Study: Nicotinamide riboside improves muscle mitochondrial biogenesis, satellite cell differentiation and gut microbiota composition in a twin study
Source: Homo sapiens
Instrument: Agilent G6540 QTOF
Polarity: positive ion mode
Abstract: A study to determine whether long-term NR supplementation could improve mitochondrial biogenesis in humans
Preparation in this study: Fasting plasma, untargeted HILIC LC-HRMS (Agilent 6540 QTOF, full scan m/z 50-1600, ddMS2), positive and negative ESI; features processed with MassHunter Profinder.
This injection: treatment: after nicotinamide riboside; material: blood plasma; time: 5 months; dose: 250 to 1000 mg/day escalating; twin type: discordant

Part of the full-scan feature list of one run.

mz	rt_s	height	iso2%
211.145	220	3.9e2	-
243.288	221	1.1e3	-
350.110	221	7.6e2	-
333.300	221	7.6e2	-
318.719	221	7.2e2	-
322.714	221	7.0e2	-
103.050	221	5.2e2	-
658.510	221	9.1e2	-
817.713	221	7.4e2	-
162.059	221	5.5e2	-
428.381	221	5.3e2	-
381.336	221	4.9e2	-
114.091	221	4.4e2	-
319.287	221	4.0e2	-
665.460	221	3.9e2	-
364.308	221	3.8e2	-
122.081	222	9.6e2	-
702.536	222	6.4e2	-
222.111	222	4.5e2	-
341.132	222	3.9e2	-
375.100	222	9.2e2	-
819.712	222	8.1e2	-
111.091	222	4.3e2	-
602.472	222	3.8e2	-
131.118	223	1.4e3	-
571.461	223	9.6e2	-
664.457	223	8.6e2	-
557.446	223	6.5e2	-
428.385	223	5.7e2	-
365.345	223	4.6e2	-
185.164	223	4.0e2	-
174.124	223	3.9e2	-
378.327	224	7.7e2	-
288.227	224	5.6e2	-
309.297	224	4.6e2	-
237.233	224	4.3e2	-
172.852	224	4.0e2	-
498.395	224	4.0e2	-
290.286	224	3.8e2	-
234.221	224	6.6e2	-
282.279	224	5.9e2	-
796.783	224	4.1e2	-
206.190	224	4.0e2	-
239.149	225	8.7e2	-
375.095	225	7.3e2	-
454.604	225	3.8e2	-
485.176	225	3.8e2	-
408.368	225	2.0e3	-
540.447	225	1.4e3	-
707.491	225	1.1e3	-
199.128	225	7.3e2	-
300.202	225	7.1e2	-
229.198	225	5.9e2	-
260.759	225	4.6e2	-
336.316	226	9.4e2	-
497.425	226	8.3e2	-
181.134	226	5.8e2	-
162.126	226	5.7e2	-
210.161	226	5.2e2	-
243.208	226	5.1e2	-
289.292	226	4.3e2	-
584.474	227	1.2e3	-
286.129	227	1.2e3	-
164.073	227	9.1e2	-
202.917	227	5.8e2	-
223.216	227	4.7e2	-
147.049	227	4.6e2	-
319.283	227	4.0e2	-
266.221	227	5.2e2	-
133.104	227	4.8e2	-
746.563	227	4.1e2	-
283.176	227	3.9e2	-
385.350	227	3.9e2	-
570.458	228	2.2e3	-
556.442	228	1.8e3	-
614.484	228	1.5e3	-
199.133	228	5.8e2	-
139.049	228	4.2e2	-
688.518	228	4.2e2	-
358.089	228	4.0e2	-
109.076	229	4.7e2	-
352.323	229	4.7e2	-
167.154	229	4.9e2	-
98.919	229	4.7e2	-
263.169	229	4.5e2	-
395.356	230	1.1e3	-
351.329	230	6.4e2	-
251.155	230	5.5e2	-
672.525	230	5.2e2	-
311.314	230	1.0e3	-
513.418	230	6.1e2	-
708.497	230	6.0e2	-
195.185	230	5.1e2	-
174.127	230	4.5e2	-
628.498	231	6.7e2	-
280.238	231	4.3e2	-
347.317	231	4.2e2	-
710.206	231	3.7e2	-
377.326	232	1.4e3	-
227.173	232	1.3e3	-
203.064	232	8.9e2	-
428.337	232	8.5e2	-
422.306	232	4.7e2	-
222.114	232	4.4e2	-
512.416	232	2.0e3	-
285.298	232	6.8e2	-
59.060	232	6.4e2	-
541.450	232	5.6e2	-
502.146	232	4.5e2	-
365.343	232	4.4e2	-
422.349	232	3.7e2	-
175.108	233	2.0e3	-
464.192	233	1.9e3	-
469.392	233	7.5e2	-
381.341	233	6.2e2	-
300.205	233	4.4e2	-
496.421	233	2.0e3	-
396.359	233	4.2e2	-
439.382	234	1.3e3	-
96.922	234	9.4e2	-
122.054	234	7.4e2	-
195.184	234	6.8e2	-
244.786	234	4.9e2	-
364.341	235	1.3e3	-
537.535	235	1.0e3	-
199.130	235	7.8e2	-
256.173	235	5.1e2	-
350.288	235	4.5e2	-
308.295	235	1.4e3	-
114.055	235	1.0e3	-
312.326	235	9.9e2	-
584.468	235	8.3e2	-
428.383	235	5.6e2	-
226.180	235	5.3e2	-
566.570	235	4.0e2	-
663.454	236	2.0e3	-
316.320	236	6.7e2	-
114.064	236	6.1e2	-
200.128	236	5.3e2	-
358.095	236	5.0e2	-
356.076	236	4.5e2	-
122.080	236	5.9e2	-
81.988	236	5.1e2	-
205.127	236	3.9e2	-
498.397	237	6.8e2	-
213.197	237	6.5e2	-
141.066	237	6.2e2	-
142.097	237	5.7e2	-
565.566	237	5.7e2	-
228.196	238	2.1e3	-
527.435	238	1.1e3	-
251.183	238	6.3e2	-
243.133	238	5.1e2	-
372.271	238	4.5e2	-
350.327	238	1.9e3	-
131.162	238	6.8e2	-
153.138	238	6.3e2	-
224.176	238	4.0e2	-
210.159	238	4.0e2	-
234.098	238	3.8e2	-
288.290	239	2.0e3	-
171.151	239	7.9e2	-
285.296	239	6.1e2	-
243.207	239	4.8e2	-
325.203	239	3.8e2	-
276.195	240	7.6e2	-
143.081	240	7.3e2	-
179.089	240	6.1e2	-
111.055	240	4.4e2	-
601.473	240	4.2e2	-
454.376	240	3.7e2	-
266.223	240	9.0e2	-
168.123	240	8.9e2	-
300.204	240	6.3e2	-
217.118	240	4.8e2	-
672.529	240	4.3e2	-
133.075	240	4.1e2	-
378.322	240	3.8e2	-
139.123	241	1.6e3	-
391.284	241	1.0e3	-
280.239	241	5.7e2	-
257.223	241	4.8e2	-
181.169	241	4.6e2	-
585.477	241	3.8e2	-
139.050	241	5.2e2	-
251.188	241	4.0e2	-
322.285	242	8.1e2	-
158.153	242	6.7e2	-
483.409	243	1.4e3	-
150.128	243	4.7e2	-
242.223	243	9.1e2	-
572.455	243	3.8e2	-
118.451	244	4.0e2	-
257.148	244	1.3e3	-
227.155	245	5.5e2	-
688.520	245	4.6e2	-
243.206	245	4.5e2	-
266.222	246	1.0e3	-
363.311	246	6.4e2	-
295.212	246	5.0e2	-
